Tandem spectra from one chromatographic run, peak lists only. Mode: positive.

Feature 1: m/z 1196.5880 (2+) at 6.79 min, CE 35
157.1333	177
178.2886	133
185.1283	105
212.1026	151
313.1870	284
325.1868	106
672.3709	119
945.4698	117
1080.5159	267
1081.0181	312
1081.5171	139
1131.0398	206
1131.5410	257
1132.0433	115
1187.5801	128
1188.0809	210
1188.5830	120
1196.5863	999

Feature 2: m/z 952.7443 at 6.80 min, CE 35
178.2879	44
260.1058	49
725.9276	30
913.6973	28
913.8961	28
933.9344	42
934.0772	30
944.5240	33
947.6320	51
947.7366	29
950.5167	36
950.6281	41
950.7411	64
950.8528	70
950.9668	40
951.0776	34
951.1891	38
952.7427	999

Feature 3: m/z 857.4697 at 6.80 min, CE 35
260.1058	39
789.9734	25
817.0663	59
817.1927	53
817.3182	71
817.4440	67
817.5690	41
817.6946	30
817.8183	24
831.1967	23
851.6662	33
852.7664	30
855.4694	30
855.5648	41
855.6673	50
855.9675	46
857.4683	999

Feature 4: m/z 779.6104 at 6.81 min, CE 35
149.6056	29
149.6158	32
260.1057	40
602.3455	28
682.6309	39
725.9271	39
726.3983	27
726.5054	79
726.6166	57
726.8389	48
761.4172	27
777.8826	29
777.9719	58
778.0634	32
779.6080	999

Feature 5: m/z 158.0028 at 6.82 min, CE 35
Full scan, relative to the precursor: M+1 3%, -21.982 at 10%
41.0384	35
43.0177	28
60.9862	220
63.0018	34
67.0540	28
69.0695	30
70.0648	50
74.9373	35
75.9350	101
78.9967	999
80.9448	36
93.9456	51
95.0852	36
97.0072	994
106.9916	484
116.9615	33
120.0234	39
125.0021	200

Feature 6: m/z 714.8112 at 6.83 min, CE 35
129.1017	53
149.6075	85
149.6176	83
149.6274	53
260.1056	50
602.3461	64
602.6792	50
654.0550	52
709.6383	59
712.1392	54
712.8897	53
713.0561	122
713.1429	95
713.2241	67
713.3063	93
714.8086	999

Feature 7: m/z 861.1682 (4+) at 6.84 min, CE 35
129.1017	44
136.0753	40
149.5979	84
149.6073	140
149.6179	156
149.6277	98
149.6366	65
177.1021	36
226.1182	35
760.3948	61
811.8622	41
841.1761	608
841.4272	676
841.6779	999
841.9283	496
842.1807	144
870.9890	37
871.4905	56

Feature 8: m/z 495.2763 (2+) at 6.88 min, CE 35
86.0961	402
129.0655	214
149.5949	250
149.6044	500
149.6145	635
149.6246	464
149.6338	218
175.1184	288
216.0974	999
261.0899	220
284.1602	219
329.1807	195
367.1961	237
401.2878	259
495.2762	506
530.3287	557
661.3699	604
774.4553	211

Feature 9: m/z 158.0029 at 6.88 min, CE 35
41.0384	35
42.0337	31
43.0177	54
56.9645	44
60.9862	225
63.0018	42
70.0648	31
74.9373	33
75.9351	100
78.9967	999
80.9449	27
93.9457	37
95.0853	44
97.0072	923
102.0127	27
106.9916	480
116.9659	33
125.0021	204

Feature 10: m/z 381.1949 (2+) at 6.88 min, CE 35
70.0651	617
72.0807	294
86.0964	164
87.0552	102
120.0807	916
121.0840	70
155.0814	210
166.0862	347
201.1233	999
202.1266	91
217.0971	74
229.1183	520
269.1243	334
270.1084	145
328.1866	160
371.1710	165
417.1765	93
434.2031	128

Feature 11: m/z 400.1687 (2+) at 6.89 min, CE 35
120.0804	725
178.2913	37
224.6148	79
233.6201	198
234.1214	43
246.1177	54
260.6069	50
269.1205	47
269.6124	51
282.1282	160
318.1208	93
326.6338	236
327.1348	56
342.6543	199
343.1560	72
400.1680	999
422.2068	43
493.2436	38

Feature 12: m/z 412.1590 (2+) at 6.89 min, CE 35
72.0804	39
86.0960	62
88.0389	113
103.0538	45
120.0803	999
121.0837	73
166.0857	49
201.1227	152
336.6340	147
337.1345	46
380.1499	179
380.6477	87
388.6575	63
389.1555	719
389.6566	280
403.1526	41
440.1038	41
525.1935	38

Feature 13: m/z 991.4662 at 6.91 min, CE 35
110.0708	34
110.1616	23
120.0803	95
153.1018	23
201.1046	24
422.1953	28
457.7141	30
458.2151	24
531.2484	26
662.2959	36
857.2044	33
939.1930	25
985.2076	32
985.4572	32
985.7090	40
985.9592	37
989.3211	27
991.4645	999

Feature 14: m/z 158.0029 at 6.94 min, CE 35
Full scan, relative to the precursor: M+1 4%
43.0177	21
56.9646	31
58.0650	24
60.9862	95
67.0540	23
70.0648	25
75.9350	64
78.9967	518
93.9457	24
95.0853	23
97.0072	999
106.9916	240
116.9661	20
120.0231	96
125.0021	260

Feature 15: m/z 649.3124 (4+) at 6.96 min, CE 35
178.2867	323
561.2734	393
618.8074	379
640.8060	284
645.0558	417
645.3100	363
645.5572	432
649.3112	499
675.3477	278
739.8695	999
740.3718	758
740.8736	309
781.3881	511
781.8896	391
813.3864	897
813.8878	777
814.3904	450
856.3782	406

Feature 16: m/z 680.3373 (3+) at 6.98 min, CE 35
130.0857	280
175.1072	251
200.1386	207
203.1019	248
674.6664	304
674.9997	260
675.3444	161
680.3362	453
739.8699	344
740.3713	302
805.3900	727
805.8912	999
806.3923	578
861.9318	220
862.4332	286
918.9533	605
919.4545	814
919.9553	553

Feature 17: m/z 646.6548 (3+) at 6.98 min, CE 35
149.5993	195
149.6091	293
149.6195	287
149.6292	172
216.0974	702
329.1810	277
618.8066	230
640.9805	188
646.6541	503
648.3060	156
675.3478	244
675.8509	150
739.8696	649
740.3718	474
805.3899	860
805.8909	999
861.9325	540
862.4326	623

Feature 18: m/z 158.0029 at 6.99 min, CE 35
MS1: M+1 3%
41.0386	21
43.0177	25
55.9343	28
56.9647	29
57.0697	21
60.9862	101
67.0541	24
75.9351	74
78.9968	534
93.9456	35
95.0852	27
97.0073	999
106.9916	265
116.9618	25
120.0233	53
125.0022	241

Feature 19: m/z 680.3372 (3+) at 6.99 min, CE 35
130.0859	246
175.1075	212
200.1388	171
203.1023	270
674.6678	212
675.0002	223
675.3401	235
739.8719	152
740.3723	365
805.3914	300
805.8925	999
806.3932	530
806.8933	309
862.4351	336
919.4565	824
919.9568	429
920.4597	295
920.9592	156

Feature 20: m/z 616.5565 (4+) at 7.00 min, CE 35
225.0983	318
312.1307	154
427.7218	184
561.2733	174
618.8073	202
675.3494	351
675.8509	223
676.3513	135
739.8707	994
740.3721	816
740.8736	344
741.3539	461
742.3538	163
805.3907	999
805.8920	752
806.3923	440
854.4354	286
855.4377	156

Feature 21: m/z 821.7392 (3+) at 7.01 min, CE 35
110.0711	69
197.1030	54
208.0714	60
225.0983	306
312.1303	67
795.3738	51
815.7353	51
816.0701	89
816.4039	48
821.7392	999
1020.0007	78
1020.5019	90
1076.5424	79
1077.0433	95
1077.5436	44
1120.0580	178
1120.5601	263
1121.0610	123

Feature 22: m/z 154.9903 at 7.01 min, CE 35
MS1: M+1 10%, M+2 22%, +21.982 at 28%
43.0177	77
67.0540	41
72.9369	999
81.0696	35
90.9474	317
95.0852	31
109.0645	48
113.9633	264
131.9737	21

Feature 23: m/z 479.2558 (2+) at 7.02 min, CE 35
87.0552	118
120.0807	999
155.0815	124
166.0862	429
213.0869	467
269.1243	138
270.1083	100
312.1556	219
326.1709	349
371.1711	108
397.2445	206
417.1767	224
425.2393	424
426.2427	97
434.2032	377
496.3120	179
524.3071	472
525.3103	157

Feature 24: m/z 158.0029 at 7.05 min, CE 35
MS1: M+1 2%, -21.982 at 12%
41.0385	62
43.0178	46
46.0286	27
56.9647	47
60.9862	227
63.0020	41
70.0649	37
74.9374	34
75.9351	130
78.9968	999
80.9449	44
95.0852	40
97.0073	960
106.9916	615
116.9616	38
116.9663	36
125.0022	295
130.0078	39

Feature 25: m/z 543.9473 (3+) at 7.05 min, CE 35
110.0711	124
175.1189	222
261.0903	134
331.1888	124
340.1250	114
401.2872	261
427.1572	146
485.2354	156
522.2305	105
530.3295	719
531.3326	169
661.3702	999
662.3727	288
774.4536	134
838.3683	119
856.3784	393
857.3802	155
969.4623	168

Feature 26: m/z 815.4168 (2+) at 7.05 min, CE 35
110.0705	113
175.1181	30
178.2906	21
225.0974	32
304.1034	26
322.1135	29
340.1237	39
409.1454	27
427.1558	36
522.2285	16
714.3856	21
806.4099	37
815.4156	999
888.4959	17
989.5435	34
1090.5901	60
1203.6749	30
1290.7068	41

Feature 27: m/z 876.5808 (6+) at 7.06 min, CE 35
120.0803	999
457.7147	256
749.3538	225
807.3853	247
868.4147	254
868.7483	365
869.0816	205
884.7457	262
885.0805	356
885.4151	245
915.4276	397
915.9284	301
1038.4949	202
1131.5281	448
1132.0292	707
1132.5308	364
1133.0309	231
1302.6188	270

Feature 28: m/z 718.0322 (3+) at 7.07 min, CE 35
187.1440	269
215.1388	291
706.0248	279
706.3584	549
706.6923	434
712.3616	286
712.6949	291
718.0315	999
740.3718	294
805.3905	980
805.8917	962
806.3925	535
862.4329	323
918.9539	281
919.4551	341
969.4764	545
969.9783	889
970.4788	652

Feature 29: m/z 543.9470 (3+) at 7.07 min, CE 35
104.0524	225
110.0708	275
175.1186	387
261.0898	276
288.2023	195
340.1242	201
401.2863	371
402.2896	201
409.1464	197
530.3289	939
531.3314	529
532.3339	192
661.3692	999
662.3712	822
663.3708	469
856.3749	376
857.3797	387
970.4645	302

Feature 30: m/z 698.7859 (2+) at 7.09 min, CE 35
120.0806	999
159.0762	61
177.0870	673
178.2887	78
207.1126	79
235.1078	113
240.1345	115
324.1555	135
337.1509	65
382.1728	89
497.1990	151
611.2443	101
740.2839	228
741.2868	60
869.3265	62
909.3222	58
926.3475	113
1073.4147	110

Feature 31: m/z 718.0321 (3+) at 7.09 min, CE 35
120.0803	499
187.1437	242
706.6912	231
707.0261	264
712.3616	239
712.6932	330
713.0237	232
719.7599	309
805.3904	347
805.8901	999
806.3914	624
806.8929	260
862.4315	231
919.4548	277
969.9765	665
970.4772	699
970.9795	402
971.4780	256

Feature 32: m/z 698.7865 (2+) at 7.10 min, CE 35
120.0805	999
121.0839	172
159.0762	68
177.0869	697
178.0904	77
207.1125	69
235.1077	126
240.1342	100
324.1553	110
382.1719	85
497.1987	90
498.2013	60
611.2453	99
740.2839	124
741.2861	150
926.3470	55
927.3505	88
1074.4176	105

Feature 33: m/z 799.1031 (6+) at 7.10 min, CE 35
129.1020	90
201.1053	99
215.1388	123
243.1338	319
298.1218	94
314.1710	319
316.1324	112
399.2599	112
427.2548	167
799.1017	790
873.0695	337
873.2701	739
873.4708	999
873.6708	835
873.8716	496
874.0710	129
984.2825	106
984.5341	148

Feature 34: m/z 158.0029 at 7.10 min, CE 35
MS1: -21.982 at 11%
43.0177	38
56.9647	35
58.0650	26
60.9862	201
63.0020	32
67.0540	26
74.9373	31
75.9351	123
78.9967	999
80.9448	29
93.9456	56
95.0851	32
97.0073	906
106.9916	562
116.9616	25
116.9660	30
120.0233	33
125.0022	205

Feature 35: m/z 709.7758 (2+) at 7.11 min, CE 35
120.0806	999
177.0869	433
178.2919	178
235.1077	80
324.1554	113
519.1786	74
571.2104	79
665.2520	124
700.7696	82
701.2648	107
709.7698	689
891.3038	71
948.3273	145
1067.3999	120
1068.4039	67
1095.3943	194
1096.3960	110
1242.4604	69

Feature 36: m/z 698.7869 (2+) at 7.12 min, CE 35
120.0803	999
121.0837	232
159.0762	84
177.0864	677
178.0903	137
178.2868	432
207.1122	83
240.1340	131
324.1544	118
325.1582	83
337.1506	74
382.1706	74
611.2419	96
611.7482	101
740.2829	89
741.2857	130
742.2884	101
928.3521	75

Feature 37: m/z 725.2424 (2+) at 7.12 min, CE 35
120.0803	999
121.0836	68
149.6055	63
149.6136	98
149.6219	72
177.0865	155
550.1737	64
623.7084	71
624.2107	64
637.7054	65
646.2197	59
665.1612	62
681.7286	60
703.2459	80
703.7482	88
716.7403	73
717.2380	64
725.2454	88

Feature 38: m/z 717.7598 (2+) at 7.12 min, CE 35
120.0803	121
177.0866	17
178.2882	88
325.0971	17
434.1439	19
437.1449	16
469.6630	22
482.6512	20
527.1753	16
542.1874	16
615.7208	23
616.2216	21
673.7314	25
682.2415	50
682.7410	37
708.7568	19
709.2522	37
717.7588	999

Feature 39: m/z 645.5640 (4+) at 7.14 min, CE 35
110.0712	130
427.1573	156
485.2356	228
561.2740	163
618.8078	196
619.3090	134
675.3499	367
675.8511	292
739.8711	935
740.3724	781
740.8737	352
795.3744	130
805.3914	999
805.8926	876
806.3934	518
856.3787	389
857.3804	159
969.4619	236

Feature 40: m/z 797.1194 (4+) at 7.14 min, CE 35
110.0708	230
133.0602	652
136.0751	532
340.1245	136
792.8645	179
793.1151	228
793.3646	145
958.1127	119
958.4468	167
964.1165	381
964.4508	532
964.7848	350
965.1189	190
1013.1328	135
1018.4710	565
1018.8050	999
1019.1387	925
1019.4726	457

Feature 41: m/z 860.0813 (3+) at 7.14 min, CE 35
110.0712	194
225.0985	60
322.1148	52
340.1253	68
427.1576	52
795.3748	53
854.4146	69
860.0848	999
969.9798	52
1020.0021	112
1020.5030	121
1021.0039	52
1076.5441	80
1077.0452	96
1077.5457	48
1120.0590	136
1120.5607	179
1121.0618	90

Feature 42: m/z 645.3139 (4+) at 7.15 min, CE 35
485.2355	165
485.7370	132
561.2733	140
619.3085	163
675.3494	196
675.8507	287
739.8704	563
740.3717	854
740.8737	307
741.3742	133
805.3907	541
805.8918	999
806.3926	495
806.8941	238
856.3782	269
857.3800	184
969.4594	171
970.4638	133

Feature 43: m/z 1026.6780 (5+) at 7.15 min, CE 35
120.0803	856
216.0973	242
217.0814	272
457.7147	270
482.2239	429
1022.6732	511
1022.8734	725
1023.0735	999
1023.2730	716
1023.4744	527
1023.6735	359
1026.6775	252
1058.9877	256
1059.4907	230
1129.5164	217
1129.7656	266
1130.0151	227
1162.2904	224

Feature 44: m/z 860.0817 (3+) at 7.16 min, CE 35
110.0708	999
225.0979	215
322.1140	201
340.1242	238
427.1559	184
793.3978	225
795.3736	181
854.7426	350
855.0818	239
861.7509	774
970.4789	196
1020.4959	184
1021.0020	463
1077.5455	528
1078.0465	352
1120.5586	278
1121.0609	839
1121.5603	340

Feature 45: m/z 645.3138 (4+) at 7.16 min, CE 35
178.2838	999
178.2939	702
198.4903	89
231.4641	93
248.8082	85
256.6931	96
359.3270	106
365.4914	89
675.8520	101
676.3499	170
740.3706	253
740.8712	323
741.3723	290
805.8900	246
806.3926	385
806.8913	326
807.3911	140
970.4465	112

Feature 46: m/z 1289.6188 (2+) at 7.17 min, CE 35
110.0708	72
143.2892	29
143.3451	43
143.4006	28
149.6185	29
225.0977	34
322.1141	29
340.1246	33
409.1461	33
427.1563	40
795.3738	70
1232.1058	57
1232.6068	86
1233.1101	51
1281.1105	61
1281.6125	63
1282.1066	37
1289.6194	999

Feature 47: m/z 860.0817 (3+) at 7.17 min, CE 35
110.0708	526
175.1189	148
178.2874	344
239.9344	122
322.1134	216
327.9491	132
457.6996	125
634.1079	135
671.9347	137
752.1985	128
855.0815	193
855.4179	225
861.7507	999
862.0920	230
1021.5049	239
1078.0416	220
1078.5479	242
1121.5635	503

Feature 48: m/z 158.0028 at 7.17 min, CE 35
42.0337	30
43.0177	35
55.0541	39
56.9646	48
60.9862	225
63.0019	45
67.0541	30
70.0648	35
74.9374	50
75.0259	33
75.9351	141
78.9967	950
93.0365	33
93.9457	57
97.0073	999
106.9916	554
116.9616	31
125.0022	211

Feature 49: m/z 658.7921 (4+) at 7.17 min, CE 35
120.0805	148
178.2847	999
178.2946	325
289.1617	119
336.3329	116
341.1106	163
635.7791	136
636.7771	122
643.0305	139
647.5336	295
647.7853	399
648.0331	448
658.7929	513
697.0961	164
740.3711	137
805.3875	170
805.8932	134
1411.5742	120

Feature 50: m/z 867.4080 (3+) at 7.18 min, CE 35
110.0709	58
149.5897	35
149.5985	88
149.6082	162
149.6187	152
149.6288	85
149.6378	45
178.2891	48
795.3735	44
829.0623	37
829.3922	68
853.0695	52
854.7238	31
857.3510	34
861.7346	77
862.0673	77
867.4075	999
1884.3058	31

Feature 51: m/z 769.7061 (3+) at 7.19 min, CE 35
133.0605	478
225.0984	999
247.1036	556
312.1304	363
748.8998	327
763.7043	304
764.0358	465
764.3693	323
908.4589	639
908.9601	578
951.9742	370
995.4907	306
1022.0064	318
1031.0098	555
1031.5112	568
1088.0321	510
1088.5314	570
1089.0311	324

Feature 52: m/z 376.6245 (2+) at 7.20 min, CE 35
74.0056	449
74.0234	667
88.0390	402
120.0110	654
125.0052	549
151.9830	493
152.9909	956
178.2873	338
297.1232	999
298.1272	243
307.1089	301
323.0950	686
323.5965	436
367.6189	312
489.2123	184
582.2462	342
583.2532	521
615.2261	185

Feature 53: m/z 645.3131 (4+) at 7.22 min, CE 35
120.0802	149
289.1615	135
427.1573	143
485.2333	202
561.2731	151
618.8074	182
641.3046	172
675.3488	391
675.8499	330
739.8699	999
740.3707	844
740.8710	290
805.3895	930
805.8905	912
806.3914	460
856.3778	420
857.3815	179
969.4584	235

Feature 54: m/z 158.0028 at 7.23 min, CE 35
43.0177	32
56.9646	35
58.0649	31
60.9862	225
63.0020	39
65.0383	42
67.0540	34
70.0649	43
74.9373	53
75.9351	147
78.9967	999
92.0493	36
93.9457	38
95.0853	30
97.0072	913
106.9916	482
125.0021	214
130.0078	32

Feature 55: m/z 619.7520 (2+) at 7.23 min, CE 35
120.0803	999
121.0837	67
166.0857	660
167.0888	42
177.1016	58
178.2817	81
178.2917	245
230.0771	39
240.1334	52
313.1535	44
337.1495	36
382.1717	40
497.1983	65
611.2422	64
740.2815	105
869.3220	34
909.3202	41
926.3468	42

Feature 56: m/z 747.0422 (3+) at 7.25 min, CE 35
173.1284	991
201.1233	355
741.0397	381
741.3737	616
741.7076	483
747.0429	370
805.3912	682
805.8925	679
806.3929	305
862.4345	273
918.9542	304
919.4559	391
969.4772	341
969.9792	456
970.4797	294
1020.0018	789
1020.5024	999
1021.0038	613

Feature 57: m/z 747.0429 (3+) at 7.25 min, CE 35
173.1284	878
201.1231	307
740.3713	200
741.3729	541
741.7065	486
742.0396	287
805.3906	248
805.8915	624
806.3928	408
806.8943	191
862.4333	265
919.4551	367
919.9560	241
969.9769	403
970.4791	318
1020.5012	999
1021.0023	622
1021.5030	387

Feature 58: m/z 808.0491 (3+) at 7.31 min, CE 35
110.0711	649
133.0606	745
247.1036	806
340.1249	463
802.3764	658
802.7097	602
806.4114	544
892.4343	479
965.9688	902
966.4702	999
1009.4852	579
1009.9865	662
1053.5020	508
1088.5186	736
1089.0199	950
1145.5403	500
1146.0394	873
1146.5389	549

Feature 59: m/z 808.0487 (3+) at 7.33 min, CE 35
110.0708	371
133.0603	372
178.2868	999
230.0767	200
247.1032	369
340.1243	197
802.7109	207
803.0427	293
803.3745	259
966.9697	558
967.4745	227
1010.4875	368
1054.0015	241
1080.5084	213
1089.5187	453
1090.0212	197
1146.5414	264
1147.0363	184

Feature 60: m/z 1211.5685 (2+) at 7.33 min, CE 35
110.0708	184
134.6728	39
138.0545	106
178.2859	39
204.0859	54
225.0981	61
292.1030	32
304.1037	48
322.1141	50
340.1245	82
366.1387	34
409.1463	70
427.1566	83
522.2293	39
1203.0565	65
1203.5587	78
1204.0582	44
1211.5670	999

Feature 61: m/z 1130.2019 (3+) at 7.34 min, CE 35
120.0804	205
138.0545	92
149.6063	74
149.6163	90
155.0811	175
221.1282	128
302.1499	122
1046.8263	357
1047.1606	999
1047.4952	998
1047.8292	503
1048.1646	187
1130.2003	713
1302.6180	118
1303.1167	71
1345.6273	65
1346.1338	82
1419.6676	66

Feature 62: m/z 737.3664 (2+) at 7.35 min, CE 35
104.0524	172
110.0708	182
149.6110	183
149.6215	149
245.1854	381
261.0897	175
340.1244	195
409.1460	161
427.1570	204
550.7554	163
615.2762	999
615.7778	576
671.8181	454
672.3196	255
856.3777	321
969.4631	382
970.4669	164
1229.5461	286

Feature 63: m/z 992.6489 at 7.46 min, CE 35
120.0804	206
136.0753	274
178.2862	199
237.1343	169
802.0895	158
802.4233	203
868.4782	221
919.9780	164
940.1343	275
940.2253	256
940.3162	307
940.4077	288
940.4996	188
990.4595	246
992.6485	999

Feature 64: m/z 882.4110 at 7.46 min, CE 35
136.0749	386
178.2879	999
682.3602	355
713.7152	290
738.9030	362
739.4034	343
802.0847	475
802.4185	551
802.7532	530
861.7854	434
861.9530	500
862.0363	669
862.1193	346
862.2020	341
880.1233	588

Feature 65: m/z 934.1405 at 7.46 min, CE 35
136.0753	490
178.2853	999
738.9040	303
749.8430	302
802.0873	579
802.4227	429
802.7570	342
803.0917	299
862.1219	323
929.4260	299
930.1960	424
930.6619	462
931.7104	575
932.3630	318

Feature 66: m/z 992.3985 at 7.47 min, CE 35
120.0803	371
136.0753	377
178.2828	417
178.2927	661
919.9802	450
940.2231	509
940.3170	760
940.4973	616
940.7736	531
983.1328	426
985.0681	401
987.6354	553
989.0252	429
989.3936	408
990.0146	380
990.1506	999
990.2646	511
990.3974	590

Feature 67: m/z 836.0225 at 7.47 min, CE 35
136.0753	345
178.2903	999
626.8341	390
671.0325	327
671.3674	326
713.7196	411
738.9050	368
795.8065	505
802.0868	472
802.4223	493
832.0538	337
832.4430	323
833.5432	446
833.7032	440
833.9075	374
834.2887	330
834.4412	401
836.0195	428

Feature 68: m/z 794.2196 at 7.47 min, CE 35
136.0752	269
178.2845	467
178.2942	212
671.0328	328
671.3665	300
682.3639	173
713.7194	312
714.0530	289
714.3859	175
739.4068	212
747.4098	177
749.8394	231
788.4203	229
789.6187	176
791.0225	189
791.2131	202
791.8662	245
794.2213	999

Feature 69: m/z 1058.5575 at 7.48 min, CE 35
237.1346	422
811.7782	392
919.9762	363
1033.8394	359
1034.0413	821
1034.4451	557
1053.7629	519
1053.9508	502
1054.1279	392
1054.4141	460
1054.8868	414
1055.6842	603
1055.9625	362
1056.0898	999
1056.2184	462
1056.3169	375
1056.6106	409
1056.7419	431

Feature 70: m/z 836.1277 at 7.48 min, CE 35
136.0752	446
178.2907	999
671.0336	437
671.3669	397
671.7014	354
682.3641	396
682.8655	382
713.7193	467
714.0538	601
714.3881	349
738.9052	428
739.4058	360
749.8398	399
802.0865	542
802.4214	784
802.7543	498
831.9747	378
832.7718	412

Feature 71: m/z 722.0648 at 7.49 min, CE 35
136.0752	522
178.2854	999
477.2503	378
512.7688	469
513.2678	266
624.0084	388
626.8354	295
671.0347	422
671.3669	414
682.8655	260
689.6340	298
708.3749	312
714.3908	305
717.4240	342
719.4726	369
720.1998	847
720.3804	268
720.4818	591

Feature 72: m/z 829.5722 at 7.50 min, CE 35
120.0805	22
129.1019	58
187.1074	21
213.0866	23
816.6926	23
816.8163	36
816.9425	56
817.0675	58
817.1927	65
817.3181	24
824.1925	20
827.1969	23
827.3221	37
827.4476	50
827.5726	67
827.6967	42
827.8218	29
829.5743	999

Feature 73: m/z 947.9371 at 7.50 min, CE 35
129.1019	81
213.0866	38
314.1345	31
933.0757	45
933.2173	36
933.3613	41
933.5031	59
933.6472	106
933.7895	58
933.9326	47
941.7930	34
945.3693	30
945.5076	81
945.6511	43
945.7975	47
945.9374	43
946.0786	37
947.9404	999

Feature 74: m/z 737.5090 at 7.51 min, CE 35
120.0805	37
129.1020	59
187.1076	31
213.0867	24
726.0624	25
726.1724	32
726.2840	71
726.3954	68
726.5062	70
726.6175	64
726.7296	39
726.8412	18
735.5117	48
735.6235	55
735.7344	59
735.8458	62
735.9572	54
737.5157	999

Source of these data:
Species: Homo sapiens
Instrument: Thermo Orbitrap Fusion Lumos Tribrid
Clinical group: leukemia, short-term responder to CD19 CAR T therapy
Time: day 28 after CAR T infusion
Material: bone marrow serum
Treatment: CD19 CAR T cell therapy
Method: reversed-phase positive
This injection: outcome: Short term responders
Project: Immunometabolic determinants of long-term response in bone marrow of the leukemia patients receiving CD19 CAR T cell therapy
